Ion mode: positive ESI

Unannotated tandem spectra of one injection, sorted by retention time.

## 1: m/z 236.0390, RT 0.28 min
#  Mass  Height
1  83.931  16
2  97.004  24
3  106.991  22
4  117.960  18
5  118.944  24
6  120.958  16
7  134.974  17
8  135.978  30
9  148.990  20
10  152.999  57
11  153.956  43
12  153.975  24
13  161.984  16
14  176.987  100
15  193.028  33
16  194.995  43
17  209.047  16
18  219.130  17

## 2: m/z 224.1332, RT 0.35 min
#  Mass  Height
1  77.041  17
2  79.055  18
3  90.041  10
4  91.054  47
5  92.057  8
6  93.072  62
7  94.074  8
8  105.057  8
9  107.047  8
10  119.048  10
11  121.066  66
12  122.070  15
13  164.975  8
14  165.056  100
15  165.091  8
16  166.059  12
17  166.076  9
18  178.126  9

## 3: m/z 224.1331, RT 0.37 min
#  Mass  Height
1  89.039  34
2  91.054  100
3  93.070  95
4  94.071  12
5  97.007  11
6  103.054  13
7  116.966  13
8  120.057  13
9  120.071  15
10  121.064  80
11  122.075  17
12  134.955  15
13  143.105  12
14  149.025  14
15  155.045  11
16  165.055  84
17  165.076  15
18  166.051  24

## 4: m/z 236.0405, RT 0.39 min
#  Mass  Height
1  107.980  14
2  118.021  18
3  118.983  15
4  125.004  100
5  134.987  15
6  152.997  17
7  175.020  25
8  176.985  91
9  176.996  30
10  177.995  16
11  179.077  18
12  179.112  15
13  191.008  15
14  193.029  43
15  193.057  15
16  194.996  32
17  200.042  18
18  211.978  16

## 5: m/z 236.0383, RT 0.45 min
#  Mass  Height
1  117.956  48
2  125.003  57
3  132.995  36
4  135.967  61
5  153.977  24
6  161.984  25
7  165.962  26
8  172.005  36
9  174.130  27
10  176.985  100
11  177.980  33
12  193.024  42
13  194.995  67
14  195.002  58
15  195.025  50
16  195.069  34
17  195.990  29
18  203.000  25

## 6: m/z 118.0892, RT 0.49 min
#  Mass  Height
1  70.942  2
2  72.940  9
3  105.018  9
4  110.987  2
5  114.044  13
6  118.087  100

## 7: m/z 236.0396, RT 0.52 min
#  Mass  Height
1  108.958  11
2  125.004  37
3  132.993  10
4  135.971  23
5  148.989  13
6  152.996  20
7  153.956  16
8  158.975  18
9  176.986  100
10  191.001  11
11  193.027  20
12  193.993  10
13  194.997  65
14  198.109  11
15  200.001  13
16  201.122  8
17  211.936  18
18  219.028  19

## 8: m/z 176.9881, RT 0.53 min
#  Mass  Height
1  73.939  34
2  88.967  27
3  90.949  87
4  100.973  28
5  125.962  28
6  130.979  48
7  132.994  89
8  136.952  67
9  137.042  32
10  148.989  95
11  150.956  31
12  151.020  31
13  154.977  44
14  157.014  30
15  160.048  30
16  166.997  100
17  172.007  28
18  176.986  48

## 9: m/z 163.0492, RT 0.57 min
#  Mass  Height
1  84.044  17
2  84.083  15
3  84.958  25
4  84.968  31
5  102.969  29
6  105.006  22
7  116.972  27
8  120.982  18
9  123.965  15
10  135.048  100
11  135.066  52
12  136.077  16
13  136.950  17
14  137.031  15
15  138.874  15
16  145.036  22
17  145.083  20
18  159.066  19

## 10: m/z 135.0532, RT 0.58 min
#  Mass  Height
1  104.982  18
2  105.040  100
3  105.089  21
4  114.039  45
5  116.070  38
6  117.049  28
7  117.057  45
8  122.036  30
9  124.013  21
10  135.050  63

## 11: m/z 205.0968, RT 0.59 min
#  Mass  Height
1  84.960  11
2  105.004  11
3  117.041  10
4  121.965  15
5  123.015  13
6  135.049  42
7  136.047  7
8  137.048  7
9  145.035  29
10  145.048  7
11  163.045  100
12  164.045  24
13  164.068  10
14  165.034  7
15  165.043  15
16  165.054  14
17  165.063  13
18  179.055  8

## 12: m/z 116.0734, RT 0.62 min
#  Mass  Height
1  97.084  13
2  98.064  13
3  108.029  3
4  114.044  21
5  116.069  100

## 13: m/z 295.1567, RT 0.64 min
#  Mass  Height
1  116.070  66
2  116.086  8
3  122.925  45
4  124.923  31
5  128.070  11
6  144.067  19
7  193.098  12
8  198.114  14
9  209.009  78
10  211.011  11
11  211.109  23
12  242.105  36
13  251.032  38
14  259.129  100
15  259.150  12
16  260.115  22
17  260.134  12
18  277.140  42

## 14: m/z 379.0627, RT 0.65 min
#  Mass  Height
1  122.926  11
2  124.923  8
3  156.076  2
4  206.884  5
5  208.886  11
6  208.972  16
7  209.009  100
8  209.051  3
9  210.015  7
10  210.886  3
11  211.009  18
12  212.852  3
13  236.083  3
14  251.028  5
15  251.047  3

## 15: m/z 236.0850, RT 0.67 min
#  Mass  Height
1  97.028  13
2  116.073  36
3  141.105  14
4  149.013  100
5  149.022  24
6  150.025  15
7  153.000  25
8  162.042  24
9  172.099  15
10  174.985  24
11  175.987  14
12  176.056  58
13  180.080  17
14  193.032  21
15  194.993  24
16  202.073  61
17  216.090  19
18  220.074  14

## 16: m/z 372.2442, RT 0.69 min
#  Mass  Height
1  84.045  21
2  110.072  47
3  113.075  33
4  130.054  24
5  134.026  22
6  154.049  22
7  154.085  24
8  154.131  24
9  156.076  24
10  198.109  33
11  198.123  100
12  202.107  23
13  220.084  36
14  223.072  22
15  264.116  26
16  265.035  22
17  286.137  24
18  354.143  27

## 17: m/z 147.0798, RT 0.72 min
#  Mass  Height
1  84.045  100
2  85.029  3
3  85.047  5
4  102.055  11
5  130.050  15

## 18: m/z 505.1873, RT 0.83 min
#  Mass  Height
1  98.061  17
2  116.070  16
3  144.066  20
4  145.065  2
5  162.076  100
6  163.078  10
7  183.086  3
8  191.103  5

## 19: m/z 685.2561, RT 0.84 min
#  Mass  Height
1  85.029  24
2  127.035  4
3  128.043  4
4  144.065  4
5  145.050  30
6  147.065  4
7  163.062  28
8  165.078  6
9  181.071  6
10  183.085  36
11  183.108  7
12  204.083  4
13  289.092  6
14  325.111  100
15  326.105  4
16  326.116  5
17  329.103  5
18  343.126  10

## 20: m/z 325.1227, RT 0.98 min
#  Mass  Height
1  95.025  11
2  95.059  14
3  112.050  100
4  116.069  11
5  146.104  11
6  152.986  14
7  180.152  11
8  188.982  24
9  206.962  18
10  207.995  15
11  209.955  11
12  220.978  11
13  224.963  17
14  224.977  13
15  232.967  16
16  234.971  21
17  306.114  26
18  308.136  16

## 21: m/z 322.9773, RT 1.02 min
#  Mass  Height
1  90.949  60
2  108.957  35
3  112.051  60
4  134.975  73
5  151.976  31
6  160.956  26
7  175.940  32
8  177.993  40
9  193.952  43
10  203.971  100
11  205.989  70
12  223.962  78
13  224.970  48
14  225.075  26
15  231.970  77
16  232.978  45
17  250.986  28
18  277.968  30

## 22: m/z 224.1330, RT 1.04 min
#  Mass  Height
1  79.050  9
2  85.026  15
3  91.054  42
4  93.070  100
5  94.074  11
6  95.061  20
7  103.054  9
8  118.063  8
9  121.064  44
10  130.048  16
11  146.045  8
12  147.094  8
13  150.063  9
14  151.122  8
15  163.042  8
16  165.054  90
17  165.075  15
18  224.129  46

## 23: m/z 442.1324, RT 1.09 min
#  Mass  Height
1  97.028  33
2  98.030  8
3  113.039  5
4  118.086  100
5  119.090  10
6  143.028  5
7  152.054  9
8  213.015  14
9  245.106  5
10  273.062  5
11  325.046  32
12  325.114  7
13  326.047  8
14  381.139  5
15  397.156  30
16  398.144  7
17  398.150  7
18  399.164  5

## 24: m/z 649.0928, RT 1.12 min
#  Mass  Height
1  97.027  43
2  155.035  5
3  195.023  6
4  200.992  6
5  207.110  5
6  229.151  5
7  267.140  5
8  271.983  5
9  302.954  6
10  325.040  100
11  325.084  9
12  326.048  22
13  326.207  12
14  334.013  6
15  356.001  5
16  369.061  5
17  370.984  5
18  435.030  6

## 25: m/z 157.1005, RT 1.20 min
#  Mass  Height
1  85.033  15
2  98.085  30
3  99.056  8
4  99.126  6
5  101.060  18
6  107.052  20
7  110.071  19
8  112.079  19
9  130.081  14
10  133.007  15
11  137.966  11
12  139.086  100
13  140.085  16
14  143.072  22
15  148.988  18

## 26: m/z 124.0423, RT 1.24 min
#  Mass  Height
1  78.034  10
2  79.037  10
3  79.054  9
4  80.051  17
5  81.054  24
6  84.083  28
7  94.067  11
8  108.033  9
9  124.039  100

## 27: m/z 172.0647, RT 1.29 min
#  Mass  Height
1  84.046  87
2  86.000  30
3  93.045  97
4  95.051  100
5  109.045  83
6  130.967  100
7  169.951  83

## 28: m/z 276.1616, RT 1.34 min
#  Mass  Height
1  84.045  39
2  100.077  31
3  112.078  34
4  128.072  24
5  129.103  69
6  130.086  28
7  147.113  38
8  148.991  16
9  153.101  16
10  176.985  100
11  177.001  24
12  194.997  29
13  195.112  78
14  203.001  21
15  236.029  16
16  240.134  18
17  242.120  15
18  258.146  44

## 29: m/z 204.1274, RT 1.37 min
#  Mass  Height
1  84.079  5
2  85.028  100
3  85.057  4
4  86.030  6
5  93.955  6
6  103.038  4
7  119.976  6
8  126.101  7
9  132.977  3
10  144.844  3
11  145.045  5
12  145.072  5
13  145.110  3
14  146.054  6
15  146.975  5
16  164.985  4
17  183.017  4
18  189.032  4

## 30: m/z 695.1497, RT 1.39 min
#  Mass  Height
1  136.062  49
2  137.062  2
3  348.071  100
4  348.106  8
5  348.140  2
6  349.073  18
7  349.102  2

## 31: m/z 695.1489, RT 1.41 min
#  Mass  Height
1  136.062  46
2  137.066  4
3  348.070  100
4  348.103  8
5  348.144  2
6  349.073  14
7  350.079  2

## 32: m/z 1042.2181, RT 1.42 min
#  Mass  Height
1  136.061  3
2  348.071  100
3  348.097  11
4  348.126  3
5  349.078  10
6  349.099  2
7  695.131  21
8  696.136  7

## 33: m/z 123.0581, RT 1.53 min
#  Mass  Height
1  78.034  10
2  80.050  52
3  81.052  5
4  95.061  2
5  96.043  12
6  96.059  2
7  106.026  5
8  123.055  100

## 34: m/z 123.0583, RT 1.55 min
#  Mass  Height
1  78.033  3
2  79.041  3
3  80.050  65
4  81.053  4
5  96.044  21
6  105.045  4
7  106.030  3
8  123.055  100

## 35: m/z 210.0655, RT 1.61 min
#  Mass  Height
1  106.067  3
2  111.008  14
3  112.008  3
4  115.001  5
5  129.018  100
6  130.021  13
7  139.002  33
8  139.094  3
9  140.008  4
10  146.949  3
11  147.028  13
12  157.013  37
13  158.016  12
14  164.944  3
15  167.084  3
16  175.026  3
17  180.021  3
18  192.106  6

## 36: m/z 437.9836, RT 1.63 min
#  Mass  Height
1  118.940  32
2  125.960  26
3  132.955  31
4  161.962  28
5  167.973  52
6  176.982  57
7  179.972  32
8  191.972  36
9  209.983  27
10  213.989  36
11  219.967  30
12  223.953  29
13  247.131  77
14  329.956  27
15  331.981  42
16  347.978  40
17  393.968  43
18  393.986  100

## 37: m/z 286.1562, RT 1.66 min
#  Mass  Height
1  85.047  8
2  85.082  11
3  113.971  9
4  116.071  21
5  122.072  9
6  155.065  13
7  158.094  18
8  158.996  14
9  209.117  8
10  226.114  11
11  227.103  11
12  241.108  9
13  244.124  9
14  245.132  9
15  252.105  8
16  269.127  14
17  270.126  10
18  286.153  100

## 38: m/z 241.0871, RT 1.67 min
#  Mass  Height
1  84.044  100
2  106.062  13
3  123.056  12
4  129.068  13
5  130.050  53
6  130.061  11
7  131.044  12
8  135.094  12
9  136.026  13
10  141.959  14
11  149.988  13
12  156.001  13
13  158.992  15
14  159.970  39
15  159.976  30
16  197.038  14
17  223.086  13
18  234.100  12

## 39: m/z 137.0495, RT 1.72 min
#  Mass  Height
1  77.013  2
2  82.040  2
3  94.040  4
4  95.060  2
5  105.054  3
6  110.000  1
7  110.034  23
8  111.033  3
9  116.041  4
10  119.036  25
11  119.047  7
12  119.071  3
13  120.039  2
14  121.091  1
15  128.048  4
16  137.046  100

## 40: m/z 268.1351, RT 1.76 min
#  Mass  Height
1  84.044  25
2  93.057  7
3  94.065  75
4  95.068  6
5  104.049  13
6  106.066  11
7  121.076  100
8  122.060  32
9  122.077  12
10  123.068  22
11  130.050  20
12  139.087  8
13  175.085  6
14  187.087  12
15  232.108  50
16  233.092  20
17  233.111  8
18  250.119  14

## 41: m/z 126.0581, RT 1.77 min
#  Mass  Height
1  80.049  41
2  82.040  19
3  84.044  39
4  84.063  17
5  93.957  18
6  95.893  10
7  96.044  30
8  108.046  90
9  110.058  16
10  112.039  22
11  124.038  20
12  126.055  100

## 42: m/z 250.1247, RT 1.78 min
#  Mass  Height
1  84.044  19
2  89.037  8
3  91.054  4
4  102.053  3
5  104.049  16
6  121.076  100
7  122.075  4
8  130.048  9
9  186.102  5
10  186.116  3
11  187.087  21
12  188.082  3
13  205.100  3
14  215.080  2
15  232.105  36
16  232.130  6
17  233.095  18
18  233.106  6

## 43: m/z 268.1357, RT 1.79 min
#  Mass  Height
1  84.045  24
2  93.058  6
3  94.065  78
4  95.069  6
5  104.049  12
6  106.065  13
7  121.076  100
8  122.060  35
9  122.079  13
10  123.068  24
11  130.050  24
12  139.088  7
13  175.087  9
14  187.086  11
15  232.108  49
16  233.092  14
17  233.111  10
18  250.119  16

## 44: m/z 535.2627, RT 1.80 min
#  Mass  Height
1  84.044  2
2  94.065  15
3  121.076  40
4  122.060  5
5  122.080  3
6  123.067  5
7  130.049  6
8  139.087  2
9  187.085  5
10  232.110  22
11  233.093  6
12  233.112  4
13  250.119  89
14  250.168  2
15  251.122  14
16  268.129  100
17  269.131  10

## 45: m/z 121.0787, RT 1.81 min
#  Mass  Height
1  77.037  22
2  77.094  4
3  81.031  9
4  82.038  8
5  91.056  30
6  92.058  12
7  93.060  8
8  94.064  6
9  95.048  15
10  96.040  8
11  104.050  82
12  105.047  25
13  105.057  12
14  108.047  4
15  119.063  9
16  121.077  100

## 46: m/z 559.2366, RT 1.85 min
#  Mass  Height
1  94.066  13
2  121.075  25
3  122.059  4
4  123.066  7
5  130.050  6
6  175.088  5
7  187.089  3
8  232.106  24
9  232.133  5
10  233.102  3
11  250.119  100
12  251.118  9
13  268.129  99
14  269.130  5
15  290.108  6
16  290.121  5
17  291.114  3
18  541.193  4

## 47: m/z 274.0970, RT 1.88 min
#  Mass  Height
1  84.044  31
2  97.030  68
3  109.029  21
4  114.052  20
5  130.052  58
6  154.052  21
7  158.090  14
8  164.069  47
9  176.981  37
10  192.068  53
11  193.067  14
12  202.996  14
13  226.075  38
14  236.029  24
15  238.070  100
16  239.069  27
17  239.094  19
18  256.084  14

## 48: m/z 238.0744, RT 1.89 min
#  Mass  Height
1  92.057  30
2  103.055  24
3  107.001  25
4  124.042  25
5  125.002  30
6  129.044  26
7  136.954  61
8  140.067  26
9  143.011  50
10  153.960  25
11  163.982  26
12  165.064  24
13  171.101  24
14  174.045  30
15  176.986  100
16  194.045  28
17  194.996  54
18  195.995  32

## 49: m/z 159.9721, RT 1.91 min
#  Mass  Height
1  72.938  35
2  73.937  28
3  79.110  11
4  81.949  7
5  84.961  25
6  91.053  26
7  104.858  6
8  113.962  10
9  118.963  25
10  118.978  25
11  131.974  100
12  141.080  16
13  144.057  28
14  148.951  21
15  148.990  24
16  151.000  22
17  158.094  19

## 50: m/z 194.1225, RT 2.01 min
#  Mass  Height
1  85.066  18
2  88.883  9
3  97.064  26
4  106.939  15
5  107.051  100
6  107.055  66
7  107.082  14
8  107.958  25
9  123.055  23
10  125.003  42
11  133.911  10
12  135.043  63
13  138.067  15
14  139.043  15
15  139.054  20
16  158.094  19
17  175.965  22
18  176.072  18

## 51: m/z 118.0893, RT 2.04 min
#  Mass  Height
1  96.059  16
2  98.059  12
3  101.027  12
4  111.048  3
5  118.086  100

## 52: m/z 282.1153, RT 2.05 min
#  Mass  Height
1  127.152  27
2  137.045  41
3  150.023  29
4  151.031  41
5  153.038  27
6  153.957  100
7  167.084  41
8  167.094  27
9  170.979  40
10  176.109  25
11  190.086  30
12  197.040  41
13  200.047  24
14  219.073  56
15  219.084  44
16  221.092  57
17  279.088  24
18  280.089  42

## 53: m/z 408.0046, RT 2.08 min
#  Mass  Height
1  105.936  22
2  125.060  15
3  162.975  28
4  179.964  25
5  179.973  37
6  190.965  26
7  207.965  88
8  207.986  34
9  208.002  25
10  208.974  42
11  225.979  43
12  232.947  16
13  290.974  25
14  307.980  47
15  307.985  35
16  308.986  41
17  325.995  100
18  326.011  37

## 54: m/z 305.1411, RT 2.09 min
#  Mass  Height
1  102.065  61
2  109.037  63
3  113.060  75
4  134.976  60
5  149.020  77
6  156.072  56
7  161.062  90
8  162.045  56
9  170.081  56
10  170.101  75
11  172.003  56
12  191.077  60
13  194.107  65
14  205.123  58
15  205.869  60
16  233.111  100
17  287.142  61
18  288.131  58

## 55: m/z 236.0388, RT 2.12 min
#  Mass  Height
1  90.945  19
2  103.057  35
3  125.003  97
4  125.062  19
5  136.090  28
6  152.998  38
7  153.080  21
8  153.958  35
9  153.979  22
10  176.988  100
11  177.008  21
12  177.979  29
13  191.010  22
14  193.026  39
15  197.007  19
16  200.003  24
17  219.037  20
18  227.004  21

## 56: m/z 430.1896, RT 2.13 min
#  Mass  Height
1  84.044  16
2  92.049  29
3  108.048  13
4  120.047  20
5  121.074  11
6  121.084  12
7  131.061  13
8  136.062  33
9  137.072  32
10  175.060  12
11  175.086  9
12  186.056  9
13  203.078  17
14  266.114  100
15  267.120  14
16  341.940  11
17  352.762  9
18  428.037  16

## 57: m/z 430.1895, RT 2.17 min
#  Mass  Height
1  86.095  16
2  92.048  20
3  130.051  10
4  130.060  22
5  132.101  10
6  136.058  16
7  137.071  70
8  147.065  18
9  175.090  26
10  203.082  36
11  250.117  17
12  266.116  100
13  266.131  27
14  267.118  60
15  325.073  10
16  348.075  21
17  377.184  10
18  430.184  75

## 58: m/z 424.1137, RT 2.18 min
#  Mass  Height
1  114.002  26
2  156.012  20
3  174.023  19
4  185.036  11
5  186.020  23
6  192.033  89
7  214.018  19
8  241.034  13
9  259.037  81
10  260.022  45
11  260.040  18
12  277.049  49
13  278.040  15
14  295.059  100
15  295.079  29
16  296.064  16
17  349.074  51
18  350.064  15

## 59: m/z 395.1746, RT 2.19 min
#  Mass  Height
1  81.034  13
2  84.044  10
3  109.029  11
4  130.045  13
5  154.080  15
6  208.064  31
7  216.088  16
8  218.063  10
9  230.102  10
10  238.074  19
11  256.075  12
12  311.120  28
13  323.122  15
14  359.145  100
15  359.165  27
16  359.180  10
17  360.149  30
18  377.157  33

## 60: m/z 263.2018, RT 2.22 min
#  Mass  Height
1  86.060  4
2  86.097  82
3  87.095  5
4  90.948  4
5  132.101  100
6  136.952  15
7  161.981  5
8  169.070  5
9  176.991  8
10  182.045  4
11  186.020  4
12  186.963  5
13  193.985  6
14  205.020  4
15  209.033  4
16  212.994  4
17  222.001  6
18  222.016  5

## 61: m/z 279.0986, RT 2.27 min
#  Mass  Height
1  118.943  16
2  132.994  18
3  135.947  27
4  149.023  100
5  153.954  46
6  154.968  17
7  167.028  16
8  176.982  80
9  176.995  32
10  177.006  21
11  178.997  22
12  179.009  18
13  195.000  50
14  197.008  18
15  202.999  19
16  219.057  61
17  236.032  29
18  236.094  21

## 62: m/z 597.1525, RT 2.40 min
#  Mass  Height
1  122.063  18
2  136.075  29
3  165.056  32
4  208.036  18
5  219.001  19
6  238.002  23
7  252.010  19
8  254.007  29
9  257.140  18
10  279.021  19
11  304.083  22
12  322.104  19
13  372.070  33
14  415.091  22
15  417.073  100
16  418.043  24
17  419.074  25
18  468.231  50

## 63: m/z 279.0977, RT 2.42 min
#  Mass  Height
1  95.005  15
2  125.957  12
3  130.976  15
4  148.982  11
5  149.023  46
6  149.032  28
7  149.035  29
8  153.956  40
9  167.002  22
10  171.036  13
11  176.985  85
12  177.985  21
13  178.994  25
14  194.991  16
15  195.015  13
16  203.000  37
17  219.057  47
18  279.095  100

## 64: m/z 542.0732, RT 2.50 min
#  Mass  Height
1  217.986  58
2  228.981  49
3  238.976  46
4  243.971  60
5  256.008  83
6  256.984  64
7  257.989  100
8  285.989  51
9  295.985  44
10  296.996  63
11  297.994  75
12  315.017  36
13  317.007  72
14  342.858  35
15  370.020  50
16  371.011  36
17  372.024  56
18  429.036  40

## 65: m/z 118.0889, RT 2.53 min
#  Mass  Height
1  76.089  3
2  89.871  3
3  102.925  7
4  103.071  4
5  118.088  100

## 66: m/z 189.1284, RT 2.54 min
#  Mass  Height
1  84.047  47
2  85.046  10
3  87.009  6
4  102.051  22
5  117.957  43
6  130.048  100
7  135.924  13
8  135.935  14
9  147.947  12
10  148.040  20
11  148.975  24
12  150.960  27
13  155.035  17
14  155.069  6
15  160.121  22
16  165.040  35
17  171.868  10
18  172.091  30

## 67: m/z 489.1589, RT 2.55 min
#  Mass  Height
1  87.042  6
2  98.061  4
3  113.034  100
4  114.036  5
5  115.045  5
6  182.049  6
7  204.979  5
8  230.114  6
9  245.067  15
10  245.079  16
11  250.191  6
12  267.057  4
13  289.002  5
14  292.047  4
15  319.046  5
16  445.957  5
17  448.012  4
18  450.062  5

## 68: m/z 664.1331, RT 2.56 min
#  Mass  Height
1  132.103  22
2  136.061  100
3  152.055  25
4  202.104  25
5  224.022  22
6  232.087  22
7  263.982  22
8  348.069  32
9  428.027  36
10  428.042  29
11  463.331  23
12  524.052  92
13  524.082  24
14  525.046  25
15  542.059  87
16  564.489  23
17  586.737  23
18  618.352  27

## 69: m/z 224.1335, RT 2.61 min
#  Mass  Height
1  78.047  9
2  79.056  10
3  91.053  67
4  92.059  18
5  93.069  63
6  96.055  10
7  102.049  10
8  103.053  36
9  106.062  13
10  109.047  11
11  119.048  33
12  121.064  52
13  148.962  10
14  164.977  12
15  165.055  100
16  166.025  11
17  178.120  10
18  212.068  14

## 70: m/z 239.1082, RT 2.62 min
#  Mass  Height
1  84.044  63
2  84.055  10
3  102.036  2
4  102.054  2
5  108.043  11
6  110.061  100
7  111.046  4
8  111.062  11
9  125.000  3
10  130.050  26
11  175.088  4
12  176.069  7
13  192.066  12
14  193.101  3
15  220.056  6
16  221.089  7
17  222.076  52
18  223.084  7

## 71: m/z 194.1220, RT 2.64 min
#  Mass  Height
1  81.071  12
2  97.066  19
3  105.071  10
4  106.918  11
5  107.049  37
6  108.052  16
7  135.044  100
8  135.058  28
9  135.066  21
10  136.040  12
11  147.084  15
12  148.917  5
13  157.027  11
14  165.034  30
15  168.955  14
16  176.082  14
17  177.106  11
18  190.000  13

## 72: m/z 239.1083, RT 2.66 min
#  Mass  Height
1  81.033  2
2  82.066  2
3  84.044  57
4  85.046  3
5  93.054  2
6  102.057  2
7  108.045  9
8  109.052  3
9  110.060  100
10  111.043  3
11  111.063  6
12  130.050  35
13  175.085  4
14  176.071  7
15  193.096  3
16  221.093  6
17  222.076  52
18  223.079  7

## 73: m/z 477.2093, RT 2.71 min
#  Mass  Height
1  84.044  12
2  110.060  37
3  111.066  4
4  130.050  12
5  193.097  4
6  222.077  23
7  239.103  100
8  240.107  10

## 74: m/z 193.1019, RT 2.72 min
#  Mass  Height
1  79.063  10
2  84.053  6
3  97.877  4
4  107.049  29
5  110.029  7
6  133.067  14
7  133.083  12
8  135.041  100
9  136.052  17
10  136.133  7
11  138.069  8
12  139.998  18
13  145.060  9
14  148.016  11
15  148.111  14
16  151.978  17
17  178.097  10
